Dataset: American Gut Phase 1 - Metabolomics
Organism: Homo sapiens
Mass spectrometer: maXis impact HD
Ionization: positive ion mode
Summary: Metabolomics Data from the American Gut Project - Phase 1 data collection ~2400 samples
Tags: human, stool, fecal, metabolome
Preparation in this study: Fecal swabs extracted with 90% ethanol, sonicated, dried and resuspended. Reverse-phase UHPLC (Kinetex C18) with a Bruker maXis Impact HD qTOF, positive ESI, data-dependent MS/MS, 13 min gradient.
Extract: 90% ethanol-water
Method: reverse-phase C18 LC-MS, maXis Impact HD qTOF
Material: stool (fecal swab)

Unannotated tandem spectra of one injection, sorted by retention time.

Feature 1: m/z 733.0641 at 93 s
Mass: 131.0009,149.0126,190.9769,223.0202,223.0510,314.0611,333.7784,342.7985,377.0211,404.7811,424.9082,424.9801,505.8945,539.5302,610.2869,622.0286,623.0329,644.0132
rel_int: 266,352,162,167,202,167,196,162,347,167,167,248,167,202,167,838,208,999

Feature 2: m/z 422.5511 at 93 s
Mass: 120.0404,130.9991,136.9308,137.0068,149.0119,155.0015,205.9870,212.9220,217.0027,311.9545,325.8551,327.9285,327.9877,329.0293,363.0796,374.0227,377.0107,413.3314
rel_int: 142,999,147,142,199,123,128,133,142,156,170,128,175,133,194,151,147,137

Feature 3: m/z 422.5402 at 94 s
Mass: 112.9881,116.9880,130.9996,149.0125,167.0257,221.0213,223.0437,246.9202,264.9283,268.0441,320.1087,330.0965,330.1204,349.9528,363.0462,377.0107,378.0115,420.8130
rel_int: 486,447,841,907,434,421,315,368,342,447,342,342,355,329,539,999,394,408

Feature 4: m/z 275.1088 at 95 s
Mass: 84.0432,148.9829,156.0640,164.9827,174.9789,182.9455,190.9936,200.9173,203.0386,214.9963,215.0951,235.1114,238.0529,245.9550,246.0241,257.1016,258.9149,275.1117
rel_int: 78,41,63,49,41,112,58,41,63,44,44,80,61,63,61,58,73,999

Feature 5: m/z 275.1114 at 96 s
Mass: 125.9835,135.0099,140.9769,177.0494,178.9618,182.9444,188.1096,191.0836,196.9359,199.9258,245.1815,247.0372,256.1172,259.1166,273.1853,275.1093
rel_int: 61,104,82,104,55,73,52,61,70,49,64,58,61,244,70,999

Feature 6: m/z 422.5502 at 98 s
Mass: 98.9759,131.0021,165.0045,167.0249,183.9917,189.9219,223.0755,228.9812,229.1384,243.9349,348.9725,374.8188,375.3278,378.0121,378.0511,379.8450,385.4601,420.0987
rel_int: 315,999,329,329,302,315,329,302,368,657,394,394,565,394,329,329,421,302

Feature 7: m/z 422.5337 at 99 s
Mass: 130.9989,149.0081,169.9733,187.1472,204.9739,206.9976,245.0524,249.0980,254.9301,264.0153,269.9361,277.8754,279.9856,299.0342,320.9754,336.9586,377.0162,390.9057
rel_int: 999,219,276,238,285,314,266,228,428,266,266,228,333,314,390,247,894,285

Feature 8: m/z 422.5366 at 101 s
Mass: 131.0001,132.0064,151.0303,156.1021,212.9130,243.9415,262.9798,271.9281,272.9388,312.9641,317.9911,318.6955,321.0007,329.9993,358.9846,377.0163,386.0146,397.0142
rel_int: 434,151,146,146,127,146,132,234,132,185,127,175,127,132,161,999,239,185

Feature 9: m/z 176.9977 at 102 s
Mass: 98.9781,112.9888,119.0466,130.9985,144.0502,146.9918,149.0100,159.0735,168.9963
rel_int: 132,116,243,264,143,90,999,148,217

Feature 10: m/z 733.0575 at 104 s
Mass: 131.0018,133.0031,292.9096,370.8952,377.0125,385.0916,455.9832,501.9914,524.4159,544.8318,558.0172,592.5460,602.0168,621.9126,622.0261,623.0381,638.1366,644.0087
rel_int: 766,291,446,330,805,301,427,340,320,301,330,281,446,281,999,485,301,951

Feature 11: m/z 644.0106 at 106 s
Mass: 151.0061,260.0537,261.1366,284.0254,302.8948,339.2277,424.0491,469.9599,491.5572,500.1564,507.0314,547.0637,555.0482,562.0001,569.8946,581.2974,641.0051,644.0090
rel_int: 35,38,35,32,33,32,32,35,38,35,36,36,35,69,33,32,131,999

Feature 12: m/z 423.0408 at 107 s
Mass: 121.0256,131.0002,150.0145,167.0190,167.9622,216.0624,286.6897,287.1418,311.1614,318.0005,318.9995,331.0995,357.2170,376.7210,377.0187,380.0900,407.0884,421.2262
rel_int: 323,605,373,282,373,333,404,282,343,504,414,293,282,373,999,404,383,394

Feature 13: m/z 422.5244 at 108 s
Mass: 130.9973,149.0106,164.9579,190.0453,247.9349,285.0767,302.0692,306.1429,314.9569,328.0351,334.9335,358.9129,367.1168,367.9647,376.9285,377.0190,381.1514,383.2186
rel_int: 999,370,250,260,280,270,290,410,370,320,260,250,250,260,340,679,310,300

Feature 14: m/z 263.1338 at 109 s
Mass: 112.9884,130.0524,132.1001,133.0511,134.0611,149.0542,155.1433,182.9820,193.0636,201.8075,205.0348,226.9989,228.1012,236.9505,244.0942,250.0834,261.1288,263.1361
rel_int: 18,20,42,17,26,35,22,21,19,17,32,37,19,19,19,28,999,283

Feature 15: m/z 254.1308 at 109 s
Mass: 87.0426,89.0587,97.0641,103.0357,112.0182,122.0867,133.0873,147.0659,151.0929,161.0781,165.0789,177.1125,207.0589,207.1230,227.1813,235.1198,237.1755,239.1494
rel_int: 76,364,47,418,44,76,371,72,81,47,61,135,45,343,47,72,48,999

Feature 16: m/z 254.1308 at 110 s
Mass: 87.0441,89.0582,103.0374,121.0309,121.0611,121.0826,131.0678,133.0849,147.0653,153.0772,177.0075,177.1131,191.0933,207.1223,208.1312,227.1693,235.1116,239.1478
rel_int: 116,700,359,37,38,134,132,700,85,36,34,38,39,256,39,70,90,999

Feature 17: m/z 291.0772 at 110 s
Mass: 123.8904,145.0184,155.0725,165.0548,192.0628,203.0160,212.0180,219.0263,231.1754,247.0802,248.0868,249.0424,266.0088,271.1079,275.1177,288.9985,289.0882,291.0787
rel_int: 100,76,115,103,82,76,82,118,126,120,120,150,103,97,185,82,341,999

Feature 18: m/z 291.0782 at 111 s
Mass: 133.0153,141.0493,158.0559,158.0960,159.9699,163.0241,177.0891,194.0823,195.0520,204.0096,212.0135,221.0613,242.9996,247.0817,249.0420,276.1120,289.0891,291.0822
rel_int: 71,111,88,102,83,125,76,71,78,109,73,109,80,73,80,123,639,999

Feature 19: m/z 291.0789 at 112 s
Mass: 81.0320,133.0166,141.9969,159.0292,160.9890,174.0833,187.0426,205.0132,218.0647,219.0822,221.0774,231.0840,242.8933,249.0409,275.1152,276.1234,289.0867,291.0796
rel_int: 104,181,95,113,83,83,92,148,89,178,98,210,107,157,104,116,516,999

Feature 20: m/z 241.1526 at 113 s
Mass: 89.0580,90.0612,117.0670,124.0343,130.0510,133.0843,134.0897,136.0742,136.9021,152.0939,177.1076,178.1161,182.1148,195.1196,196.0877,196.1231,239.1457,241.1530
rel_int: 999,535,104,94,135,582,821,98,101,165,158,235,111,161,98,299,249,192

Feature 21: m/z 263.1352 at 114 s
Mass: 165.1038,261.0858,261.1297,263.1360
rel_int: 11,26,999,306

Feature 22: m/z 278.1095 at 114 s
Mass: 109.0483,119.0006,124.9910,134.9432,145.0180,150.0600,163.0284,171.0198,173.0817,175.0787,195.0077,233.1346,233.8889,259.1055,265.0486,275.1623,276.1164,278.1126
rel_int: 74,74,71,76,80,52,69,74,59,80,54,67,54,63,67,74,999,184

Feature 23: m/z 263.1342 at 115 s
Mass: 261.1303,263.1353
rel_int: 999,313

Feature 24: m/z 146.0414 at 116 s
Mass: 100.9873,105.0075,113.0355,115.9742,117.0368,118.9415,121.9663,123.9359,123.9594,126.0435,127.0723,132.0273,132.0437,132.9844,133.0337,134.9686,137.0351,146.0414
rel_int: 98,92,144,95,78,127,113,72,165,367,133,81,95,127,211,115,87,999

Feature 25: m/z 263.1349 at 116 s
Mass: 114.0482,116.0563,137.9356,150.0811,164.9763,166.0373,169.0186,204.9753,212.8656,216.0662,221.0707,227.0415,234.0311,238.1383,239.0327,245.0355,261.1294,263.1354
rel_int: 16,21,30,25,24,21,16,25,17,24,16,22,16,28,19,16,999,319

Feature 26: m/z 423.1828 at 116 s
Mass: 130.9993,132.9893,149.0129,185.0329,253.1433,261.1277,268.1725,275.0010,324.0558,333.9552,343.9830,357.1835,376.7325,377.0135,380.1018,386.0385,421.1120,423.1854
rel_int: 104,62,164,64,84,74,66,64,86,90,62,70,78,388,62,66,999,795

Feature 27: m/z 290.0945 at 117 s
Mass: 147.0488,166.1187,179.1199,194.9435,203.0567,224.0168,228.9384,231.0842,242.0796,242.1322,244.0989,244.1358,247.0690,249.0403,260.9714,279.9205,288.1458,288.1739
rel_int: 468,328,422,422,390,390,312,999,296,328,390,359,312,500,453,312,359,312

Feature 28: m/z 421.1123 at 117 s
Mass: 131.0014,169.0126,183.0155,226.0512,228.9189,247.1817,329.1830,331.9678,357.1740,359.0495,377.0162,391.9611,404.1815,413.9666,418.1610,419.1906,419.2884,421.1099
rel_int: 223,81,76,71,84,92,81,106,100,73,144,81,73,98,71,111,73,999

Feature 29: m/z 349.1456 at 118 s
Mass: 110.0628,115.9683,152.0107,169.0972,206.0399,214.0139,233.0873,234.9937,251.9493,275.1069,277.1197,287.1512,299.2080,300.1175,323.1997,347.1216,347.1797,349.1451
rel_int: 111,101,78,111,91,82,91,111,88,91,91,91,91,140,101,238,150,999

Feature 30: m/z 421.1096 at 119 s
Mass: 130.9996,131.0385,164.1100,191.9231,230.1245,246.9079,259.0357,287.9237,291.9769,310.0138,315.1537,333.1479,339.0583,345.0135,345.1672,377.0135,415.9601,421.1081
rel_int: 268,101,78,86,83,78,95,118,98,104,78,86,86,86,83,181,89,999

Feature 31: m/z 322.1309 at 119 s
Mass: 125.0223,125.0694,148.1139,188.0245,193.0716,194.0745,200.1296,207.0795,208.1189,210.0740,215.8622,225.0431,275.0569,277.0964,284.0685,298.0551,303.1382,322.1284
rel_int: 91,77,107,87,453,107,174,94,218,97,77,91,77,91,84,101,439,999

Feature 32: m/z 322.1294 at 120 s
Mass: 84.0839,130.0507,130.9999,150.0161,150.0622,165.0782,172.9597,192.0654,193.0730,209.1087,233.1145,246.9840,277.0976,277.9390,303.1406,304.1522,319.9506,322.1284
rel_int: 84,98,101,123,101,81,115,101,582,81,87,157,104,115,999,176,87,963

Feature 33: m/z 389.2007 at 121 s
Mass: 115.9579,132.0977,134.0765,147.0115,149.0183,164.0775,166.9891,203.1167,221.9679,238.0230,270.0903,342.9122,345.1625,348.8493,362.1618,370.4233,378.0006,389.2003
rel_int: 57,69,63,69,78,61,76,63,57,118,59,78,63,69,78,95,59,999

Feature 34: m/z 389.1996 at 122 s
Mass: 87.0994,111.0467,147.9830,166.0612,217.1131,231.0990,234.1398,245.1410,269.0638,289.1467,309.9661,333.1809,352.1379,362.1883,377.1339,380.9793,387.1819,389.2030
rel_int: 69,67,63,61,82,56,59,59,61,85,56,61,63,63,93,72,93,999

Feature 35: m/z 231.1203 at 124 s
Mass: 116.0491,134.0956,139.9828,142.9499,160.9745,187.1376,190.9428,202.9601,207.0544,231.1199
rel_int: 69,58,50,78,58,54,52,99,73,999

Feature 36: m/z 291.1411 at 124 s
Mass: 95.0850,101.0603,109.0526,157.0430,157.9840,168.2024,187.0189,203.0311,204.1001,207.0560,217.0898,229.1490,252.1115,259.1150,272.1455,274.2121,289.1248,291.1395
rel_int: 78,73,67,60,57,78,67,67,62,90,87,76,60,142,99,99,73,999

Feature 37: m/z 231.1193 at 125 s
Mass: 84.0836,115.9626,130.0835,131.0009,132.9949,138.0542,139.1105,149.0822,162.9704,167.0691,184.1017,189.1190,190.1154,200.8578,212.1636,222.0503,229.1034,231.1187
rel_int: 49,77,57,32,53,37,63,49,39,116,47,77,53,45,47,73,47,999

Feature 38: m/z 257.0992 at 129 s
Mass: 130.9988,133.0831,149.0123,152.9975,153.0391,156.9919,162.9185,168.1077,184.9891,185.1062,215.1158,219.1272,226.1076,235.0394,239.1499,240.0659,255.1098,257.0999
rel_int: 112,100,68,62,50,44,40,40,50,70,60,50,68,40,46,54,40,999

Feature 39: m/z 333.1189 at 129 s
Mass: 131.0916,131.9923,141.0492,162.9830,177.0178,208.9930,221.0194,223.1014,228.1096,231.0835,237.1250,248.0973,254.1442,257.0905,275.0552,297.1044,317.1078,331.1258
rel_int: 739,679,739,739,539,779,500,559,619,679,519,519,539,500,599,579,559,999

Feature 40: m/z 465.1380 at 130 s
Mass: 196.1223,199.0768,209.0299,245.0667,247.0385,249.0682,253.0055,283.1744,305.1508,305.2751,335.0046,365.1026,367.1528,392.8061,396.1466,462.1846,463.2116,465.1394
rel_int: 72,64,68,72,100,70,78,207,78,76,72,78,58,68,58,66,76,999

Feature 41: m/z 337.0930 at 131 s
Mass: 131.0002,179.0006,205.0155,207.0319,207.1128,215.0078,219.0323,221.0680,233.0740,248.0339,249.0415,251.0771,263.0545,280.1458,291.1015,293.0707,335.1036,337.0910
rel_int: 309,270,267,120,140,137,160,225,140,146,332,306,351,120,166,430,999,709

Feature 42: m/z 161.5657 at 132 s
Mass: 99.9716,100.9912,104.0300,113.0353,117.0375,119.0004,126.0439,127.0480,133.0191,135.0473,139.0510,141.0479,145.0164,148.0566,150.0573
rel_int: 45,32,71,86,66,61,562,32,34,80,999,35,309,372,41

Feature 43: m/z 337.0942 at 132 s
Mass: 145.0152,163.0283,173.9970,178.9993,205.0126,206.0215,233.0701,249.0362,251.0803,263.0533,270.7682,271.1276,277.0967,278.0935,293.0661,335.1004,335.1720,337.0938
rel_int: 68,67,79,96,59,83,92,95,163,105,67,79,160,77,254,999,65,419

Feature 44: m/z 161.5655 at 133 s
Mass: 113.0359,117.0414,119.0061,125.0357,126.0442,127.1010,133.0655,138.0354,139.0511,140.0520,145.0137,147.0471,147.9783,148.0560,149.9756,152.0030
rel_int: 61,156,71,67,457,35,41,76,999,73,216,61,39,158,52,48

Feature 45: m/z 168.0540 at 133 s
Mass: 77.9050,108.0315,112.0159,113.0345,117.0353,120.0504,120.9795,125.9874,126.0441,132.0276,139.0517,144.9664,145.0204,146.0397,147.0342,148.0547,151.0999,168.0535
rel_int: 23,18,13,37,19,18,13,17,63,16,200,19,16,60,20,56,16,999

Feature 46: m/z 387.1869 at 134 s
Mass: 80.0453,87.0428,103.0423,118.9974,147.0645,193.1035,218.8927,225.7452,230.0846,259.1384,279.1510,297.1550,298.1596,310.1623,332.9334,341.0810,385.1545,387.1877
rel_int: 18,18,31,20,17,19,19,24,18,18,24,190,74,28,18,18,24,999

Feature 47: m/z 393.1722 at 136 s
Mass: 83.0500,84.0803,179.1133,181.0749,199.9502,216.0533,221.0327,228.9918,245.0139,263.0850,317.1044,347.1614,349.1995,352.0089,359.1104,391.1497,391.2238,393.1725
rel_int: 52,68,59,64,51,44,57,46,71,47,46,63,52,51,49,59,51,999

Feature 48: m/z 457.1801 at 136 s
Mass: 167.0070,200.0704,217.1305,233.1211,241.0383,243.0859,279.0677,307.0981,322.0837,323.0302,331.1679,357.1765,367.1570,393.2190,439.1666,455.1911,455.2298,457.1785
rel_int: 134,86,108,103,148,111,83,106,83,88,166,123,91,111,231,83,86,999

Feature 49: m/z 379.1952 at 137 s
Mass: 86.0929,111.0541,123.0434,145.0136,148.0685,153.0009,167.0439,175.9739,196.0677,214.1624,272.1596,335.0391,343.0559,348.6627,361.1504,377.1499,377.2170,379.1944
rel_int: 80,83,78,114,91,70,101,72,80,70,98,72,80,75,264,171,83,999

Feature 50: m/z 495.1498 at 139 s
Mass: 96.9664,195.0570,213.0605,219.0388,220.0244,235.1017,263.1541,285.0727,320.1099,320.1401,322.1396,348.1945,371.0765,375.2095,376.2037,477.2213,493.1696,495.1461
rel_int: 46,39,39,49,40,39,39,44,38,43,47,43,49,49,70,48,138,999

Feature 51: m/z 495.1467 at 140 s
Mass: 130.9985,170.0683,197.1326,215.1410,222.0337,265.1027,283.1202,305.1125,307.0823,327.0202,327.1435,374.0578,375.1941,404.4817,415.2021,442.0614,493.1675,495.1486
rel_int: 30,31,28,37,28,29,28,33,30,29,31,32,40,31,59,29,44,999

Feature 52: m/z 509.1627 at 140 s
Mass: 163.0418,171.0564,205.0138,208.0157,243.1053,278.0099,292.1076,323.1023,345.0934,348.1595,349.1277,397.0226,399.1109,405.2135,415.0088,418.0631,506.2770,509.1625
rel_int: 63,73,54,65,52,60,56,65,80,54,120,69,120,58,54,67,56,999

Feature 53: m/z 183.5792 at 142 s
Mass: 97.9689,113.9640,117.0360,126.0438,139.0514,141.9592,145.0155,148.0526,159.9689,161.0637,163.0259,181.0388
rel_int: 25,31,33,49,271,41,213,44,63,999,129,35

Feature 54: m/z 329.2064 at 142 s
Mass: 87.0426,89.0586,90.0620,107.0699,131.0696,133.0848,134.0883,177.1112,178.1149,195.1217,221.1379,222.1416,239.1483,240.1512,283.1747,309.1894,327.2008,329.2060
rel_int: 19,879,52,16,16,999,113,407,66,28,76,21,75,15,80,15,966,44

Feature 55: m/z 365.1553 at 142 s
Mass: 233.0692,305.1569,306.1580,363.1624,365.1563
rel_int: 11,97,20,999,397

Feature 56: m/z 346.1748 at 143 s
Mass: 89.0588,90.0619,133.0849,134.0886,161.0651,177.1108,178.1153,183.0778,184.0810,195.1207,221.1375,239.1501,283.1722,309.1908,327.2011,328.2053,329.2050,344.2280
rel_int: 369,26,419,43,12,165,21,174,11,11,32,33,33,12,999,271,37,59

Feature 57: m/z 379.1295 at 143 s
Mass: 159.0309,163.0265,177.0451,179.0029,189.0414,203.0560,207.0558,233.0686,247.0864,249.0473,251.0815,277.0987,293.0677,319.1370,321.1234,337.0867,377.1433,379.1285
rel_int: 49,39,30,60,68,24,113,41,27,51,52,85,41,63,91,24,333,999

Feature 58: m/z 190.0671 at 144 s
Mass: 119.0017,121.9653,126.0432,128.1076,139.0504,145.0141,146.0438,147.0361,149.9475,152.0596,155.0497,161.0647,169.0482,176.9844,180.0250,180.0409,181.0397,190.0665
rel_int: 21,26,48,16,105,28,20,53,19,34,18,327,47,29,18,17,23,999

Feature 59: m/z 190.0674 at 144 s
Mass: 113.0346,121.0322,121.9646,126.0437,128.0455,139.0528,144.9841,146.0580,148.0597,152.0580,155.0487,161.0649,162.0647,166.9783,168.0583,177.0352,182.0784,190.0670
rel_int: 19,25,71,54,41,170,23,85,30,39,20,256,34,22,21,30,22,999

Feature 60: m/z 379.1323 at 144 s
Mass: 159.0289,177.0422,204.0416,207.0553,221.0682,235.9858,247.0822,256.1052,261.1235,265.0910,277.0925,289.0379,291.1232,319.1376,320.1311,335.1264,377.1419,379.1304
rel_int: 20,31,16,33,27,19,26,16,19,16,52,19,21,141,26,19,999,579

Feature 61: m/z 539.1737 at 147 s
Mass: 167.0760,187.0955,238.9694,239.0845,277.1123,323.1925,347.0887,419.2237,421.0007,437.2329,457.1883,458.5233,459.2128,492.8007,494.0558,494.3930,537.1967,539.1753
rel_int: 33,28,29,45,30,30,35,107,28,57,33,32,45,31,35,37,42,999

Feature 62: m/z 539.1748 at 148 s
Mass: 117.9941,161.0011,167.9697,176.1049,193.0775,269.0576,302.1183,346.0300,370.0418,372.1771,375.0437,377.1340,418.2028,419.2253,424.1336,481.1619,497.1941,539.1740
rel_int: 27,29,30,33,34,27,29,51,43,46,35,37,37,174,28,32,28,999

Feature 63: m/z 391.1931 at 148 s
Mass: 130.9813,136.0547,166.0875,199.0570,200.0800,249.1403,264.0078,269.1188,270.9876,284.0433,292.0970,305.1594,331.1667,374.1584,382.1042,389.1432,389.1938,391.1896
rel_int: 91,99,91,110,115,104,96,96,118,99,91,155,128,99,99,104,120,999

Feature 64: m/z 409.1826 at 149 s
Mass: 118.0877,167.0252,230.8560,277.0981,319.1337,363.1646,380.3094,407.1888,409.1840
rel_int: 8,11,8,8,9,14,9,740,999

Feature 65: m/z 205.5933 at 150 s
Mass: 109.0988,117.0371,126.0433,139.0520,145.0161,152.0558,161.0648,163.0280,165.0256,169.0416,181.0390,183.0769,184.0750,189.0412,190.8422
rel_int: 43,55,49,260,148,26,645,119,25,22,35,999,23,191,30

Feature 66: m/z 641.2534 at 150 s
Mass: 89.0585,133.0850,134.0875,156.0106,157.0143,177.1110,178.1175,221.1380,265.1630,271.0310,272.0317,283.1751,327.2011,371.2273,372.2314,373.2336
rel_int: 153,238,14,122,12,96,10,21,15,124,21,16,18,999,189,32

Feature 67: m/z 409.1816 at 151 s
Mass: 86.9610,189.0414,205.0857,233.0745,251.0785,259.0848,275.1089,277.0979,305.1576,314.3704,321.1166,335.1562,349.1783,350.1889,351.1895,366.1474,407.1882,409.1834
rel_int: 6,8,7,15,11,10,8,9,6,7,6,7,35,8,11,8,417,999

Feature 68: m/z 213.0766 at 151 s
Mass: 89.0591,116.0265,116.9613,134.9599,138.0301,147.0387,160.0456,160.9874,161.0457,178.9978,182.0594,183.0772,191.0595,202.9986,204.0715,205.0143,206.0160,213.0772
rel_int: 52,31,41,31,63,205,97,36,32,49,47,83,60,32,30,76,37,999

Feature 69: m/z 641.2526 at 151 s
Mass: 89.0586,133.0850,134.0880,156.0110,158.0069,177.1116,221.1369,271.0311,272.0335,273.0298,283.1739,327.1999,371.2273,372.2307,373.2322
rel_int: 177,215,20,111,10,94,19,134,16,13,14,21,999,181,28

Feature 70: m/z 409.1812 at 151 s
Mass: 349.1835,350.1862,407.1883,409.1855
rel_int: 96,22,999,333

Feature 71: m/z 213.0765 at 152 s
Mass: 126.0425,134.9584,134.9752,138.0281,139.0521,145.0212,146.0407,147.0365,152.0586,158.9709,160.0482,161.0643,178.9992,182.0562,183.0800,191.0624,205.0157,213.0766
rel_int: 34,33,37,53,80,38,41,178,57,32,69,199,62,55,163,103,96,999

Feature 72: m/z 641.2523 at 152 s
Mass: 89.0590,133.0851,134.0878,156.0109,177.1100,221.1383,265.1639,271.0297,272.0305,273.0280,283.1756,327.2034,371.2271,372.2298,373.2325
rel_int: 131,166,12,123,78,22,14,106,12,12,20,18,999,150,30

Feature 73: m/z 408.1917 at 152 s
Mass: 349.1827,350.1842,351.1979,408.1922
rel_int: 493,89,25,999

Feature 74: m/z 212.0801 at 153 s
Mass: 83.0719,89.0592,101.0618,116.9637,126.0443,130.0477,139.0511,145.0119,147.0402,148.0556,151.1115,161.0656,163.0128,183.0767,183.1511,189.0423,207.0500,212.0793
rel_int: 26,41,24,24,70,33,137,45,25,72,24,75,37,287,25,27,32,999
